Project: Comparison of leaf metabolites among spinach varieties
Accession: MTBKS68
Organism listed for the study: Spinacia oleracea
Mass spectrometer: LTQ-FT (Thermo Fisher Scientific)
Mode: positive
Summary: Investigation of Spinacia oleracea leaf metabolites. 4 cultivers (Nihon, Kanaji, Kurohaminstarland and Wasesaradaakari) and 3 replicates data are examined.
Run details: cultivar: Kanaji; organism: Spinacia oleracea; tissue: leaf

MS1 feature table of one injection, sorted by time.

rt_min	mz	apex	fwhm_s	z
19.29	760.518	1.3e5	10	-
19.29	1000.757	5.6e4	13	-
19.29	1013.690	5.1e4	6	3
19.29	761.018	4.9e4	8	-
19.32	1120.076	1.2e5	8	-
19.32	1120.409	6.8e4	8	-
19.36	1119.743	1.4e5	8	-
19.39	374.144	1.7e5	9	1
19.39	235.180	1.5e5	43	-
19.43	1141.323	2.4e5	9	1
19.43	713.228	1.1e5	9	-
19.43	730.254	8.1e4	9	-
19.48	378.035	1.9e5	25	-
19.59	1005.711	1.2e5	8	3
19.62	374.144	5.0e4	11	-
19.66	563.233	3.2e5	9	1
19.66	580.259	1.4e5	9	-
19.66	380.032	5.1e4	23	-
19.81	906.382	1.7e5	8	2
19.81	906.632	1.5e5	11	2
19.81	906.132	8.2e4	6	-
19.81	503.248	5.3e4	9	-
19.88	380.032	4.8e4	11	-
19.93	773.214	4.4e5	9	1
19.96	266.232	4.8e4	11	-
20.00	401.613	8.8e4	11	2
20.04	803.222	7.4e6	11	1
20.04	376.038	3.1e5	252	-
20.04	671.182	2.2e5	11	-
20.04	235.180	1.7e5	90	1
20.04	401.603	1.6e5	8	-
20.04	822.200	1.0e5	11	2
20.04	401.617	7.7e4	11	2
20.04	380.032	7.1e4	13	1
20.07	378.035	2.2e5	83	-
20.07	803.260	1.3e5	11	1
20.07	401.605	1.2e5	11	2
20.07	401.621	7.9e4	11	-
20.15	657.166	2.8e6	9	1
20.15	328.584	8.1e4	7	-
20.15	658.181	5.4e4	7	-
20.15	368.573	4.9e4	9	-
20.22	593.244	9.5e4	10	-
20.25	610.271	5.9e4	19	-
20.32	1009.283	4.8e5	10	1
20.41	607.202	2.5e5	12	1
20.41	751.244	1.6e5	12	1
20.41	642.239	1.2e5	12	1
20.45	511.326	5.3e4	8	-
20.45	467.158	4.9e4	11	-
20.52	651.249	1.6e5	9	1
20.52	668.276	1.3e5	9	1
20.52	633.238	1.2e5	9	1
20.64	884.648	6.6e4	6	2
20.67	681.260	1.9e5	10	1
20.67	698.287	1.8e5	10	1
20.67	519.207	9.3e4	10	-
20.67	679.228	5.2e4	14	-
20.71	380.032	6.1e4	52	-
20.74	935.246	4.3e5	10	1
20.74	974.176	9.8e4	10	2
20.74	974.427	9.6e4	10	-
20.78	471.149	5.2e4	9	-
20.78	488.176	4.7e4	9	-
20.86	787.192	7.9e4	6	1
20.90	965.256	2.2e5	11	1
20.97	518.186	5.1e4	9	-
21.01	935.246	6.8e5	12	1
21.01	633.238	1.0e5	9	1
21.09	451.217	1.8e5	9	-
21.09	468.244	1.7e5	9	-
21.16	840.256	7.1e4	8	-
21.20	378.035	1.9e5	13	-
21.20	641.171	6.2e4	9	-
21.28	965.258	9.9e5	9	1
21.28	837.246	2.0e5	11	1
21.28	994.941	7.7e4	7	-
21.28	872.283	5.2e4	14	-
21.35	671.182	6.3e6	9	1
21.35	335.592	1.8e5	9	2
21.35	1341.363	1.6e5	7	-
21.35	690.157	1.2e5	9	2
21.35	335.585	8.9e4	7	-
21.35	335.587	8.4e4	9	-
21.35	335.595	7.1e4	11	2
21.35	335.598	5.8e4	9	2
21.38	969.429	7.1e5	9	1
21.38	969.179	6.1e5	9	2
21.38	671.195	4.3e5	9	1
21.38	968.928	3.6e5	9	-
21.38	671.206	1.6e5	9	1
21.38	1136.724	6.4e4	7	-
21.40	969.930	3.9e5	9	-
21.40	969.376	6.6e4	7	2
21.43	969.406	6.5e4	16	-
21.43	295.092	6.3e4	16	-
21.46	649.235	7.0e5	10	1
21.46	958.678	6.1e5	8	1
21.46	958.427	5.3e5	8	2
21.46	666.261	4.3e5	8	1
21.46	959.178	3.0e5	8	-
21.46	378.035	2.7e5	20	1
21.46	958.177	2.2e5	8	-
21.46	235.180	2.0e5	48	-
21.46	1120.734	1.3e5	6	-
21.46	473.202	6.5e4	10	-
21.46	1029.433	5.8e4	7	-
21.54	937.168	3.8e5	9	-
21.54	936.917	2.5e5	9	2
21.54	937.668	1.7e5	9	-
21.54	936.667	1.4e5	9	-
21.61	949.262	7.2e5	10	1
21.61	926.415	3.8e5	10	2
21.61	926.165	3.5e5	10	2
21.61	925.914	1.9e5	8	-
21.61	949.211	9.2e4	8	1
21.61	926.366	5.7e4	8	-
21.61	926.116	5.3e4	8	2
21.61	1234.550	5.3e4	8	3
21.70	481.316	9.2e5	10	1
21.70	445.295	4.3e5	10	1
21.70	979.272	4.2e5	8	1
21.70	463.305	4.0e5	10	1
21.70	961.625	2.9e5	8	-
21.70	427.284	7.2e4	10	1
21.70	498.342	6.9e4	10	-
21.70	698.286	6.9e4	8	-
21.70	522.342	6.9e4	10	-
21.70	681.260	6.3e4	8	-
21.84	949.261	1.0e6	10	1
21.84	949.211	1.6e5	10	1
21.84	479.300	5.9e4	11	-
21.84	966.288	5.9e4	8	1
21.88	801.208	6.2e4	10	-
21.97	378.035	2.0e5	57	-
22.00	380.032	6.8e4	17	-
22.04	979.270	1.7e6	9	1
22.04	979.219	2.2e5	9	1
22.04	996.299	9.1e4	9	1
22.04	529.626	5.1e4	9	-
22.14	841.350	3.9e5	9	1
22.22	495.113	3.3e5	10	1
22.22	252.086	5.6e4	6	1
22.22	536.212	5.3e4	7	-
22.32	803.203	5.2e5	14	1
22.32	252.086	1.3e5	14	1
22.38	457.207	1.5e5	11	1
22.38	492.244	1.1e5	11	-
22.38	380.032	6.2e4	32	-
22.53	833.213	6.5e5	8	1
22.60	839.335	4.8e4	9	-
22.66	467.158	6.9e4	9	-
22.66	380.032	6.0e4	20	-
22.72	589.191	8.5e5	11	1
22.72	624.228	2.3e5	14	1
22.72	579.207	5.2e4	11	-
22.76	1281.574	2.0e5	9	1
22.76	235.181	1.4e5	14	1
22.76	1298.601	6.2e4	9	-
22.81	665.281	1.5e5	11	1
22.81	1149.531	1.5e5	9	1
22.81	695.363	7.3e4	11	1
22.81	519.331	5.2e4	11	-
22.84	979.272	1.1e5	9	1
22.84	1083.355	6.0e4	9	1
22.87	591.207	1.8e5	8	1
22.91	626.244	9.6e4	13	1
22.94	609.217	1.8e5	9	1
22.98	495.331	8.0e4	9	-
23.13	448.217	5.8e4	8	-
23.13	1119.521	4.8e4	8	-
23.13	827.406	4.7e4	8	-
23.20	431.191	1.9e5	11	-
23.20	269.138	7.0e4	11	-
23.20	695.292	5.1e4	11	1
23.28	473.201	1.2e5	11	1
23.28	1251.562	1.0e5	9	1
23.28	490.228	8.7e4	13	-
23.28	695.363	6.8e4	11	1
23.31	291.097	2.6e5	10	1
23.34	1119.521	9.4e4	10	1
23.38	378.035	2.1e5	99	-
23.38	817.237	4.9e4	9	-
23.41	817.219	9.5e5	9	1
23.41	817.181	1.3e5	9	1
23.53	622.213	1.3e5	10	1
23.60	847.228	1.6e6	9	1
23.60	609.217	6.3e4	12	-
23.60	866.203	5.9e4	7	2
23.63	235.180	1.5e5	71	-
23.63	380.032	6.5e4	25	-
23.69	817.219	4.4e5	9	1
23.69	509.129	1.2e5	9	-
23.69	266.232	4.8e4	18	1
23.72	693.276	7.1e4	11	-
23.76	509.092	1.1e5	11	1
23.79	677.281	5.8e4	11	1
23.82	592.202	1.5e5	11	1
23.94	235.181	1.1e5	14	-
23.98	376.038	2.5e5	21	1
